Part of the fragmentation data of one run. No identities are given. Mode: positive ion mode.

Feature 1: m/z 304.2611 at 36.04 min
#m/z,相対強度
111.0921,1024
179.0393,1488
191.1412,1001
202.0248,993
210.1749,852
213.1201,889
231.0258,1814
245.1405,1142
258.1689,1101
263.1532,2441
268.2052,992
286.2660,5590
287.1623,9999
296.2779,1394

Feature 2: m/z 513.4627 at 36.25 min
#m/z,相対強度
223.2005,450
401.2653,528
402.2958,1245
429.0617,906
440.5220,629
453.4380,649
455.3641,1025
458.2712,9999
471.3226,531
477.7258,468
495.4688,3227
496.4405,2911
497.4029,646
504.8347,667

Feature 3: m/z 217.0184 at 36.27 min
#m/z,相対強度
83.0959,756
111.0709,511
130.1120,738
147.1275,2203
154.9701,9999
157.1503,9306
158.0166,550
159.1720,1457
173.0836,9706
174.9690,2101
176.0969,656
189.0882,518
199.1561,9384

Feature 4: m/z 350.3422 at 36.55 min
#m/z,相対強度
86.0681,839
137.0820,242
224.2442,310
249.1997,279
252.2791,545
254.2741,320
265.0942,490
291.8585,367
294.2027,350
315.3151,917
323.2169,252
332.3361,917
333.3393,3752
350.3462,9999

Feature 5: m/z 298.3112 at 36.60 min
#m/z,相対強度
133.0337,483
151.1224,833
151.9385,522
185.1907,504
200.1975,680
220.1700,819
221.1396,503
223.0811,568
253.9910,764
256.2596,710
263.2934,4238
280.2634,7917
281.3248,9999
282.3497,508

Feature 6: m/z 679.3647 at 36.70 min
#m/z,相対強度
309.2684,1153
335.0589,2100
359.3406,1668
543.8712,1735
567.5388,2201
581.5151,3372
588.4744,1341
619.6216,1401
621.3420,3605
623.5277,1623
660.9113,2943
661.5737,9999
662.5284,7688
671.0910,1352

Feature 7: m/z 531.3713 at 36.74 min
#m/z,相対強度
363.3605,1405
447.0424,1245
457.3423,1551
459.3814,1478
470.8846,1069
471.5705,2620
473.5221,1603
477.5115,1244
487.0134,3097
488.2638,3476
489.3145,1158
496.4862,2169
513.5903,9999
514.4528,8351

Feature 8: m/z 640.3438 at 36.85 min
#m/z,相対強度
584.4432,886
622.6043,718
623.4366,9999

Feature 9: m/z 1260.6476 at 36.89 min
#m/z,相対強度
509.2347,867
640.6323,1393
950.8467,9999
1172.6476,1147
1243.1093,539

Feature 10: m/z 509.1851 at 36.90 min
#m/z,相対強度
223.0524,9999
224.0556,3198
241.0629,1312
279.1149,2037
280.1184,970
297.1255,959
298.1288,453
397.0609,1421
398.0641,814
453.1236,5117
454.1266,3703
509.1864,5034

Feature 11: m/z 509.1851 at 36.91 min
#m/z,相対強度
223.0074,1715
279.1079,1037
397.0740,549
453.1760,9999
454.1057,6191

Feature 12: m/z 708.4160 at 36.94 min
#m/z,相対強度
184.0392,3454
364.3221,825
567.5113,640
575.0811,604
588.5314,768
621.3773,9999
622.3442,1295
647.8111,673
648.6940,646
673.3231,739
676.5946,610
689.9638,1736
690.8240,1300
691.4975,1039

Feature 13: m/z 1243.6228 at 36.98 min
#m/z,相対強度
510.5815,406
621.3691,5336
622.3806,9999
623.4283,5605

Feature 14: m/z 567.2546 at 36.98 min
#m/z,相対強度
223.0524,1512
224.0556,1477
272.2093,1355
273.2129,1329
279.1149,1463
280.1182,1969
281.1211,1468
336.1818,1355
337.1842,1533
454.1258,1608
455.1298,2898
510.1895,2805
511.1924,9999
567.2550,5131

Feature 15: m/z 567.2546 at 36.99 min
#m/z,相対強度
336.2108,635
337.2132,735
455.2057,416
510.2811,2578
511.2581,9999

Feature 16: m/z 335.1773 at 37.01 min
#m/z,相対強度
205.0996,622
213.1870,424
215.1328,586
223.0203,1897
243.1653,3791
271.1872,3249
277.1620,996
279.1116,9999
281.1749,856
317.3026,648

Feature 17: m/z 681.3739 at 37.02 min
#m/z,相対強度
184.0427,640
621.3416,9999
622.4279,3816
663.4710,697
672.9927,449

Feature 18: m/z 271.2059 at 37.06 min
#m/z,相対強度
120.9711,800
159.0376,4065
213.1015,539
215.1152,9999
243.1685,440

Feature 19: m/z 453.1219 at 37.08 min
#m/z,相対強度
223.0462,2756
279.1500,772
397.1229,9999

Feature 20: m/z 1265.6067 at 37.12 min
#m/z,相対強度
643.3457,5893
644.3438,9999
645.3321,5976

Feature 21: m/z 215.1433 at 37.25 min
#m/z,相対強度
57.0668,1318
131.0261,448
157.0663,500
158.9886,9999
173.1510,983
187.0735,1518
197.1921,2010

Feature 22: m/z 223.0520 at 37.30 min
#m/z,相対強度
141.1573,769
143.0391,1461
157.1558,1088
159.0137,4526
177.0395,431
179.1809,404
182.9933,1194
195.0162,431
205.0463,9999
206.9863,760

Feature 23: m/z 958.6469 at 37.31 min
#m/z,相対強度
189.1257,446
215.1438,923
223.0513,1666
271.2060,1991
279.1145,2394
332.2361,476
335.1776,2091
433.1531,774
453.1224,2810
509.1859,9999
565.2503,2046
621.3107,8857
709.1236,449
822.1259,459

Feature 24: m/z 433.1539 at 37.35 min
#m/z,相対強度
215.0827,768
222.9839,731
244.9325,1454
279.0276,2722
320.9762,3645
322.9014,452
377.0826,9999
378.0362,624
415.3455,414

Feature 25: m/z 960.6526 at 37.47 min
#m/z,相対強度
621.4061,3606
622.3697,9999
623.3510,8520

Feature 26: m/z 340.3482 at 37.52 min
#m/z,相対強度
305.3102,4519
322.3517,680
323.3206,9999

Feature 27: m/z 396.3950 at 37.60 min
#m/z,相対強度
223.0055,8964
225.1988,787
239.1928,712
241.1459,875
249.2199,683
282.3450,564
307.2907,736
310.6942,879
311.6673,918
323.3617,2331
336.3763,788
337.3415,1383
350.3443,1981
378.4337,9999

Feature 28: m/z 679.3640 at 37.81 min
#m/z,相対強度
340.3296,3229
383.3486,2299
419.4399,2244
423.1048,3994
516.8398,2614
594.7803,5787
619.5322,3388
620.9029,2256
622.5588,2208
636.0496,5127
643.3654,2636
652.4529,2795
661.4136,9999
662.3627,7010

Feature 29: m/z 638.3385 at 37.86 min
#m/z,相対強度
128.9538,820
235.9847,593
295.1148,566
337.0233,3642
338.0291,2536
369.0055,521
393.0865,3335
393.3934,539
394.0901,2705
469.1098,590
470.1211,1306
525.1810,1728
526.1835,6074
582.2462,9999

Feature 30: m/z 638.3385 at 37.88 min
#m/z,相対強度
581.3406,1374
582.3387,9999
620.4657,589
621.4071,1927

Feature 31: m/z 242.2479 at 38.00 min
#m/z,相対強度
113.0247,956
116.1493,1190
140.0180,774
164.1554,1167
183.1277,1285
184.1680,898
185.1196,3274
187.1129,770
189.2166,1300
196.1287,1526
207.0641,3718
224.1769,8247
225.1503,9999
226.1650,1166

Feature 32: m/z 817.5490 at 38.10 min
#m/z,相対強度
219.1660,722
481.3107,455
576.3373,7426
631.3052,747
632.3777,9999
688.3723,1507

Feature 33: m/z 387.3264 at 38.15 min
#m/z,相対強度
173.1253,728
201.1103,9999
219.1315,982
369.3700,1355
370.3845,2271

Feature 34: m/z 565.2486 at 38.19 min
#m/z,相対強度
271.2556,926
279.1319,543
335.2982,1274
453.1278,658
505.3363,444
507.5370,551
509.2542,9999
546.5863,524
547.5809,1793
548.4999,508

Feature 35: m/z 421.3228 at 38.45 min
#m/z,相対強度
86.1099,1247
127.0859,4863
128.0629,2600
129.0274,1586
141.0636,1204
275.2480,1286
276.0751,5834
277.1236,9779
294.2256,1793
295.1619,3608
337.1949,1286
376.2733,7460
403.3594,9999
404.3841,1216

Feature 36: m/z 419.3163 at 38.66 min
#m/z,相対強度
71.0541,876
85.0475,2374
113.0514,760
127.0289,7958
141.0351,1039
148.9739,1030
261.0559,1322
274.0142,536
275.1216,9999
289.1218,1698
293.1623,3847
401.3890,438

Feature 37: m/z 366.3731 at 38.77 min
#m/z,相対強度
102.0966,9999
122.9848,894
198.2278,1445
226.2488,4132
254.3158,1481
265.1588,3348
279.1687,1135
280.9551,1971
282.3056,3343
307.3128,2526
309.1771,3189
324.3543,1407
340.1404,891
349.4265,9638

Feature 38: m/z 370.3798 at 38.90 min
#m/z,相対強度
116.9680,604
128.9540,514
195.0363,5805
268.9503,540
329.0071,529
352.3580,9999

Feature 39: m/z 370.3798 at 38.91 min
#m/z,相対強度
329.0850,692
352.3554,9999
353.2463,1262
355.0189,518

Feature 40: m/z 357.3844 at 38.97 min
#m/z,相対強度
102.0580,3150
128.9541,6283
165.1373,2818
182.1391,3527
308.7530,2961
312.3237,5998
357.3892,9999

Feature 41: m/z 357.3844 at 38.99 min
#m/z,相対強度
161.1658,597
195.1353,572
245.1989,829
265.2173,659
283.3357,751
297.1835,511
298.3086,687
311.3484,575
312.3849,9999
313.3363,603
315.0590,527
329.4040,563
339.3766,3715
340.7415,718

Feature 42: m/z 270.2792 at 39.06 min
#m/z,相対強度
88.0340,836
152.8750,611
164.0849,629
172.2035,931
173.0957,688
185.0447,658
188.2301,624
195.1213,614
207.0977,1614
211.2270,701
235.2977,2062
252.2476,3565
253.2638,9999
254.2622,560

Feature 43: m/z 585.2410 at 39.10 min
#m/z,相対強度
211.0893,2510
339.9427,1677
568.1041,9999

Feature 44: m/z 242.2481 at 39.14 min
#m/z,相対強度
100.0036,1108
115.1471,688
126.1584,693
156.9129,619
167.1216,988
182.0388,3286
182.9908,1457
199.1490,1538
200.1995,838
207.0908,2707
214.2554,1654
224.0502,6259
225.2075,9999
226.0104,1146

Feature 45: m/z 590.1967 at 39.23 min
#m/z,相対強度
102.8955,703
149.8198,535
154.0802,521
174.1428,669
193.9160,635
203.8245,629
211.1106,497
462.8433,582
467.8073,596
542.4412,598
590.1968,9999

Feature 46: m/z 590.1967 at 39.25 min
#m/z,相対強度
146.0049,566
159.0544,547
379.2641,658
386.4214,664
459.4393,780
480.3612,645
500.1076,604
505.3694,1456
505.9724,618
529.6071,549
571.9370,5572
572.6789,6077
573.5356,9999
582.0122,849

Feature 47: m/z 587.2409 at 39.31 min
#m/z,相対強度
211.1390,2697
213.2114,564
340.0817,493
341.2178,718
342.0625,1726
568.7070,1164
569.6823,3288
570.3013,9999

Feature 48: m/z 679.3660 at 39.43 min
#m/z,相対強度
185.0619,1679
405.2347,1435
469.3126,3580
501.4211,1387
555.6774,1553
594.6398,4485
619.0736,2938
619.7340,1603
623.3582,2190
629.5976,1604
634.9938,2138
657.0238,2750
661.4654,9999
662.5566,8633

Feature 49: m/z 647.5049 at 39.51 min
#m/z,相対強度
203.1681,809
269.1893,1368
287.2388,460
361.2155,9999
629.5510,585

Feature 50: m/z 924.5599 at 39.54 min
#m/z,相対強度
342.2585,1754
357.3677,2583
647.6027,2561
706.5985,2001
739.6057,2035
761.7567,1741
762.6830,1712
789.5938,1484
804.6781,2929
839.6762,9242
840.5743,1556
865.2176,1871
908.5894,1526
924.5562,9999

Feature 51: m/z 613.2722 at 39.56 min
#m/z,相対強度
194.9637,1891
239.0812,1557
284.0847,1311
309.2576,2314
356.1798,2982
358.8948,1340
462.4561,1561
511.5779,1774
555.5568,1330
582.9535,1409
594.7653,3637
595.5251,9999
596.2861,4328
604.5312,1564

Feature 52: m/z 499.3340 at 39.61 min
#m/z,相対強度
387.2087,1495
443.2717,9999
499.3340,1340

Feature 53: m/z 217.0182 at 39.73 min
#m/z,相対強度
97.1016,970
98.0530,452
114.9651,641
147.0932,1664
154.9474,9999
157.0374,5883
161.0752,941
173.0781,8612
175.0861,1341
189.1102,1285
199.0859,6327

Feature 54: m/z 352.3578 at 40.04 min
#m/z,相対強度
176.1174,435
212.1929,895
226.2216,460
240.1852,640
267.2741,484
268.1376,562
282.3036,448
292.2358,585
294.3048,986
309.1986,450
317.3811,4070
334.3286,4249
335.4008,9999
336.3976,525

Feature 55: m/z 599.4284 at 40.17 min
#m/z,相対強度
275.3286,500
286.3421,717
500.5496,663
514.2891,576
514.9177,556
543.3943,9999
544.4541,628
563.5009,423
581.4681,2232
582.5684,615

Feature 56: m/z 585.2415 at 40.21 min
#m/z,相対強度
211.1172,2355
299.2688,2445
306.1046,625
340.0674,1589
445.4325,986
472.4962,991
499.6990,780
527.2612,796
549.4594,969
550.6813,843
566.8963,2200
567.9274,9999
568.6299,1098
576.9112,590

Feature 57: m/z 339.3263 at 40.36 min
#m/z,相対強度
95.0854,2046
97.1011,1355
109.1013,1570
111.1170,843
123.1171,1061
137.1327,584
249.2580,413
267.2685,1843
285.2793,8344
339.3240,9999

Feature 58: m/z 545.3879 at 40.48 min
#m/z,相対強度
207.0163,1270
383.1072,1122
425.2770,1093
460.2035,1242
485.3430,3698
487.4904,2368
489.4512,3125
499.4622,1184
501.5822,1751
502.3436,1069
504.3974,1412
509.6045,1496
527.5443,9999
528.5415,4603

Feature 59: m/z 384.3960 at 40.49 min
#m/z,相対強度
103.0756,1465
128.9535,976
155.1197,575
164.9198,543
230.9083,485
231.9946,551
275.7044,542
323.3315,9999
329.7193,502
366.3744,1089
379.9706,760

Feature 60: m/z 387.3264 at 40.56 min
#m/z,相対強度
173.0450,1242
201.0532,9999
202.1462,946
217.1260,482
219.1609,940
243.1891,615
369.2990,1388

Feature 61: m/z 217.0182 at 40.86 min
#m/z,相対強度
114.1350,881
119.1481,694
128.9873,800
129.9520,1074
147.1041,713
154.9959,9931
157.1177,7006
157.9349,1230
173.0623,8031
175.0199,1199
183.0637,719
189.1490,1078
199.1209,9999
200.1541,1534

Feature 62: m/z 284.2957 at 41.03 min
#m/z,相対強度
247.2577,677
249.2386,5009
266.2682,1268
267.2376,9999

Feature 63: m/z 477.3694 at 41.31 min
#m/z,相対強度
295.2593,1108
307.2416,930
391.4025,795
401.4041,567
405.4127,743
415.2462,1294
417.6663,1189
419.4575,1705
421.3913,840
423.4992,839
431.4450,1304
433.3322,848
459.4063,9999
460.4432,5136

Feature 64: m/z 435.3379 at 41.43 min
#m/z,相対強度
85.1137,2841
127.0433,5111
128.0299,5265
141.0241,4521
142.0958,4879
276.1339,3160
277.1537,4871
290.1726,3359
291.1224,2822
322.8952,4093
324.9150,2454
377.3413,3502
417.4923,9999
418.4301,3096

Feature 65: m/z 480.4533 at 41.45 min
#m/z,相対強度
286.1977,1267
295.0226,784
379.1944,740
395.3420,1724
399.1992,1208
406.9498,1117
420.4316,1221
421.3463,2017
423.1645,1326
433.7996,678
435.3663,7511
445.3762,705
462.4222,9999
463.5018,7833

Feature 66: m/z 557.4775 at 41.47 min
#m/z,相対強度
367.4261,678
407.4559,891
427.3598,695
445.4005,933
472.1563,715
473.3579,972
497.3472,1437
498.4530,611
499.4831,619
501.4734,8217
502.6539,989
539.5737,9999
540.5794,3274
549.4774,654

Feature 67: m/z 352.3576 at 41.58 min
#m/z,相対強度
114.1096,1434
142.0621,2516
184.1782,1449
212.2611,1382
226.2009,1440
240.1371,2079
253.1112,1726
268.2168,1957
282.2631,1845
292.1762,1459
317.3370,3488
333.6930,1912
334.3702,3477
335.4111,9999

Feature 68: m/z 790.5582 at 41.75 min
#m/z,相対強度
435.1418,1556
463.2012,1778
605.5833,9999

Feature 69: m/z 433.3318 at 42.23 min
#m/z,相対強度
85.0643,4038
99.1217,1893
127.0507,6747
141.0650,7489
148.9753,776
275.0964,7895
289.1472,9999
293.1709,2180
307.1968,2418

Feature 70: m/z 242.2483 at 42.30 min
#m/z,相対強度
83.0988,962
128.0927,1436
134.0320,1105
138.1310,663
139.0901,1144
140.1336,1032
181.0822,2038
182.0321,677
182.9720,1830
197.1819,1798
200.9278,969
211.1262,674
224.2216,8116
225.1658,9999

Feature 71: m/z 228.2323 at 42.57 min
#m/z,相対強度
88.0992,1915
97.1132,965
102.0507,4490
128.1239,2433
149.1964,1346
168.1506,5663
169.1298,2533
170.1670,1262
171.1995,1500
175.1792,1538
186.1169,3414
193.1315,5125
210.0770,9999
211.2246,7978

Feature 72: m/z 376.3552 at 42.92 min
#m/z,相対強度
124.1594,1478
208.0375,1362
287.9613,1384
290.8887,2244
292.0279,2321
294.2533,1209
316.2821,5227
318.9185,2547
331.9259,2291
341.1029,1718
346.2808,1701
348.2591,1814
358.3937,9999
359.2580,9703

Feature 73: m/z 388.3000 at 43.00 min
#m/z,相対強度
88.1240,602
220.1369,1988
261.2403,1751
267.1289,617
275.2461,545
302.3595,879
303.1244,1349
330.3328,648
331.3393,1775
343.3306,1218
345.2615,493
370.3472,3515
371.3111,9999
372.3071,496

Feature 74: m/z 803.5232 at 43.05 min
#m/z,相対強度
155.0116,690
184.0738,5126
197.0381,457
246.1809,493
269.2262,628
286.7942,429
293.2273,1438
311.2379,1836
339.2896,9999
385.2724,1758
398.7751,430
410.4997,438
607.5178,471
749.8805,452

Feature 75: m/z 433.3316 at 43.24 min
#m/z,相対強度
85.0364,3235
99.0176,1529
127.0299,5507
141.0162,6293
148.9176,1428
275.0160,9999
289.0325,8861
293.0984,2119
307.1568,2573

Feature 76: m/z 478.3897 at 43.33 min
#m/z,相対強度
107.8963,487
128.9545,1135
140.0084,526
149.0231,901
157.9462,499
278.7392,594
345.2495,533
478.3951,9999

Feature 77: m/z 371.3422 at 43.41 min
#m/z,相対強度
116.9681,330
128.9535,51
195.0364,1250
196.0398,55
268.9500,91
371.3428,9999

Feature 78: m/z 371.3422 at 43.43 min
#m/z,相対強度
128.9392,254
147.0777,272
194.9849,428
259.2971,785
283.2904,209
294.9863,146
311.1978,312
316.2723,193
329.0997,1260
330.1766,155
353.2043,1067
354.3129,323
355.1698,1229
371.3476,9999

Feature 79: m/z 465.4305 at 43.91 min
#m/z,相対強度
111.0465,438
125.0067,404
283.1297,470
297.2752,527
357.4084,689
375.3378,8193
391.3673,670
393.3461,9999
411.3422,3225
447.3619,1184

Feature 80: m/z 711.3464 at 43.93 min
#m/z,相対強度
155.0119,497
237.2496,609
265.2276,1143
303.3301,493
401.3198,665
475.4398,1235
575.6375,2484
694.3453,9999

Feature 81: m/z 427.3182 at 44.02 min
#m/z,相対強度
94.9331,466
101.0591,674
111.0442,1745
129.0543,629
142.1157,475
171.0130,411
217.1227,807
294.7026,447
331.6714,494
344.7280,542
427.3195,9999

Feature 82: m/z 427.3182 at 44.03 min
#m/z,相対強度
129.0383,1296
185.1441,634
203.1992,457
217.1466,597
269.2241,9999
281.1887,426
287.2726,1948
297.2404,1123
315.2952,1638
355.3289,822
367.3051,1247
391.4616,577
409.3493,6517
410.3760,1037

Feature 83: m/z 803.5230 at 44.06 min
#m/z,相対強度
155.0110,745
184.0736,3017
198.9751,468
269.2261,514
293.2267,1431
311.2376,2778
339.2897,9999
385.2742,2103
803.5298,891

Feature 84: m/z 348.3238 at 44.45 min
#m/z,相対強度
86.1035,388
135.0241,278
169.1538,400
181.1967,276
220.1106,543
225.1415,511
230.1141,289
233.1083,270
276.3108,309
289.9120,339
306.2173,482
330.3867,1538
331.3350,992
348.3264,9999

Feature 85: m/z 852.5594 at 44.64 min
#m/z,相対強度
184.1405,5654
405.4896,1920
634.5869,3247
653.6758,7470
711.7902,2756
715.8340,1593
765.7189,3164
766.6121,1741
792.5500,3266
793.7643,9999
794.7234,4406
809.9015,2258
810.6132,2629
834.8446,4882

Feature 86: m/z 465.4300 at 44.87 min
#m/z,相対強度
375.3732,4143
393.3589,9999
411.3599,2448

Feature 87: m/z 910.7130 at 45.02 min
#m/z,相対強度
283.1212,2719
285.0963,754
635.3848,687
648.6271,4545
649.6136,2275
650.5980,9999
791.5756,2251
807.7042,716
823.6380,1551
826.5325,700
882.5176,1065
892.5164,1671
893.7121,1017
895.3838,1756

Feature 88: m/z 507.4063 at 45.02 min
#m/z,相対強度
102.0770,4954
125.9974,5286
176.1288,4823
263.2646,4523
271.0473,5652
364.8571,4876
379.1239,4846
489.4739,9999

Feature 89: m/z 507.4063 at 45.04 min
#m/z,相対強度
225.0115,700
271.0624,667
361.3401,567
417.3404,660
435.4301,770
437.3737,534
445.4775,516
448.4064,567
461.4859,647
471.5321,1051
479.4133,497
489.5786,9999
490.4659,1656
498.4249,550

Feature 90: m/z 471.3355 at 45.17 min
#m/z,相対強度
171.0056,204
172.0093,129
189.0149,99
329.1725,973
330.1760,2199
331.1789,776
456.1702,417
471.3355,9999

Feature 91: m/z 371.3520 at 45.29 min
#m/z,相対強度
129.0225,796
194.9579,724
227.2387,933
241.1264,602
245.2261,464
259.2456,2452
268.8850,568
283.2873,447
329.0341,1899
353.3504,9999
354.3236,558
355.1558,2026

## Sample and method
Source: Homo sapiens
Mass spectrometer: LTQ Orbitrap Velos
Time: 24 hours
Material: Calu-3 2B4 cells
Method: lipidomics, positive mode
Treatment: MERS-CoV delta16 mutant infection
Study: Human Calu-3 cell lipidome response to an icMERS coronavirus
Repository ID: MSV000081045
